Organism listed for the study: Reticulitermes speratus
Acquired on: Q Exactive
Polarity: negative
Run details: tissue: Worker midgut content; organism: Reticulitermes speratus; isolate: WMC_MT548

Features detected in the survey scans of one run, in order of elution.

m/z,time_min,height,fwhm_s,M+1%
226.9654,22.58,2.5e4,75,-
521.8102,22.58,1.7e4,29,-
437.8142,22.58,1.4e4,46,-
298.9234,22.58,1.4e4,173,-
465.3032,22.61,3.1e4,11,-
300.9019,22.61,2.7e4,20,-
416.8820,22.61,2.5e4,36,-
253.9184,22.61,2.1e4,17,-
430.8850,22.61,2.1e4,39,-
432.8195,22.61,2.1e4,21,-
422.9440,22.61,2.0e4,14,-
425.8414,22.61,1.8e4,16,-
348.9278,22.61,1.8e4,31,-
487.8097,22.61,1.7e4,9,-
398.8859,22.61,1.7e4,9,-
374.9241,22.61,1.7e4,24,-
304.9579,22.61,1.6e4,26,-
371.8494,22.61,1.5e4,92,-
337.8620,22.61,1.4e4,134,-
414.8607,22.61,1.4e4,20,-
411.8811,22.61,1.3e4,14,-
384.9344,22.63,1.4e4,20,-
608.8096,22.66,1.8e4,51,-
232.9439,22.66,1.7e4,76,-
489.8270,22.66,1.5e4,17,-
296.8818,22.66,1.3e4,38,-
353.8547,22.69,2.0e4,13,-
547.1534,22.69,1.9e4,52,-
447.9225,22.69,1.9e4,69,-
323.9095,22.69,1.9e4,54,-
443.8645,22.69,1.5e4,121,-
343.0446,22.69,1.5e4,95,-
344.9784,22.69,1.4e4,112,-
424.9292,22.69,1.4e4,8,-
354.8610,22.72,1.7e4,176,-
325.8620,22.72,1.4e4,79,-
346.8726,22.75,1.5e4,87,-
338.8873,22.80,2.0e4,31,-
500.8438,22.82,1.6e4,81,-
520.7762,22.82,1.4e4,11,-
